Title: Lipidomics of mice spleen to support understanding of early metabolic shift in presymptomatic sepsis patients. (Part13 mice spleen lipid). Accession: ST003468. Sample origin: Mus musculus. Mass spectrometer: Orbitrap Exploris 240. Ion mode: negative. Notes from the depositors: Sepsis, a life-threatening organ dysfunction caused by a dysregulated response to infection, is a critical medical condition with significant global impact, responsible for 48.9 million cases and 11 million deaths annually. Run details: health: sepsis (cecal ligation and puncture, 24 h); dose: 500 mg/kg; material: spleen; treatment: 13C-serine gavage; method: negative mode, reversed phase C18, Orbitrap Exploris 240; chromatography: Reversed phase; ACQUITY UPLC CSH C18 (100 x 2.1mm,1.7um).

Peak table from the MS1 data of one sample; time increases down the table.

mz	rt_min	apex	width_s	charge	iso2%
299.002	13.28	1.8e5	16	-	-
794.570	13.29	9.5e5	4	1	-
820.583	13.29	8.4e5	4	1	-
817.644	13.29	7.6e5	5	1	16
949.163	13.29	6.5e5	6	1	75
1222.187	13.29	6.5e5	10	1	74
1057.224	13.29	3.5e5	4	1	95
1217.142	13.29	2.3e5	8	-	-
371.066	13.29	1.8e5	14	-	-
1005.168	13.30	1.4e6	8	1	28
857.675	13.30	1.1e6	5	1	21
1084.184	13.30	4.0e5	7	-	-
1039.208	13.30	3.0e5	7	1	-
1226.180	13.30	1.9e5	5	-	-
377.273	13.30	1.7e5	14	-	-
1031.192	13.31	1.1e6	3	1	-
842.628	13.31	1.0e6	3	1	-
1290.172	13.31	9.0e5	15	1	97
972.189	13.31	5.2e5	4	-	-
1212.156	13.31	5.0e5	15	-	-
868.644	13.31	2.7e5	7	-	-
925.662	13.31	2.0e5	5	-	-
988.632	13.31	2.0e5	3	-	-
920.644	13.33	6.0e5	5	1	-
1293.166	13.33	5.9e5	14	1	66
869.646	13.33	4.7e5	5	1	-
1239.168	13.33	4.2e5	13	1	65
1041.201	13.33	3.5e5	10	1	-
805.594	13.33	3.3e5	4	1	-
256.955	13.33	2.3e5	16	-	-
826.642	13.33	1.8e5	3	-	-
206.973	13.34	1.2e6	22	-	-
219.845	13.34	2.3e5	11	-	-
248.960	13.34	2.0e5	7	-	-
688.588	13.35	7.3e5	4	1	-
493.241	13.35	2.8e5	11	-	-
678.560	13.36	3.4e5	5	-	-
846.621	13.37	2.3e5	5	-	-
819.157	13.37	2.2e5	7	-	-
1183.202	13.37	2.2e5	8	-	-
1092.155	13.38	6.1e5	6	1	64
609.557	13.38	4.2e5	7	1	-
817.158	13.38	2.8e5	7	-	-
1314.070	13.38	2.1e5	3	-	-
1312.071	13.38	2.0e5	7	-	-
1161.218	13.39	1.0e6	4	1	-
1164.216	13.39	9.3e5	5	1	-
1233.199	13.39	8.4e5	14	1	-
1170.083	13.39	4.7e5	5	-	-
1152.024	13.39	4.1e5	6	1	85
1235.151	13.39	3.3e5	10	-	-
221.025	13.39	3.2e5	20	-	-
796.583	13.39	3.0e5	9	-	-
1252.104	13.39	2.8e5	7	1	81
210.950	13.39	2.6e5	12	-	-
1132.137	13.39	2.6e5	12	-	-
1243.078	13.39	2.5e5	4	-	-
1147.096	13.39	2.4e5	14	-	-
599.529	13.39	1.9e5	5	-	-
1180.197	13.40	1.1e6	10	1	44
1121.207	13.40	9.8e5	6	1	-
1171.084	13.40	7.7e5	4	1	44
1115.055	13.40	3.6e5	5	1	87
1027.303	13.40	3.2e5	4	-	-
1150.025	13.40	3.0e5	5	1	-
1250.106	13.40	2.4e5	7	1	-
1115.144	13.40	2.3e5	10	-	-
915.553	13.40	2.3e5	5	-	-
1101.189	13.40	2.1e5	10	-	-
1101.162	13.40	2.1e5	3	-	-
727.107	13.40	1.8e5	12	-	-
846.562	13.41	1.5e6	5	1	-
792.612	13.41	1.2e6	5	1	17
1162.053	13.41	9.9e5	5	1	45
953.124	13.41	8.0e5	5	1	91
1160.054	13.41	7.8e5	5	1	-
843.660	13.41	6.7e5	5	1	-
828.591	13.41	4.5e5	3	-	-
1099.166	13.41	4.0e5	4	-	-
908.532	13.41	4.0e5	3	1	-
1027.018	13.41	4.0e5	4	-	-
1097.154	13.41	3.4e5	5	1	-
1027.050	13.41	2.3e5	3	-	-
846.610	13.41	2.1e5	4	-	-
1161.141	13.41	2.0e5	7	1	-
997.079	13.41	1.7e5	4	-	-
1221.185	13.42	4.2e5	5	-	-
745.138	13.42	4.0e5	4	1	-
836.533	13.42	3.7e5	5	1	-
1131.136	13.42	2.8e5	10	-	-
981.118	13.42	2.0e5	5	1	106
982.536	13.42	1.9e5	4	-	-
1044.506	13.42	1.7e5	5	-	-
914.549	13.43	4.6e5	5	-	-
808.587	13.43	3.4e5	4	1	-
976.518	13.43	3.1e5	4	1	-
943.204	13.43	2.6e5	3	-	-
1133.135	13.43	2.6e5	8	-	-
870.562	13.43	2.4e5	4	-	-
1251.193	13.43	2.3e5	8	-	-
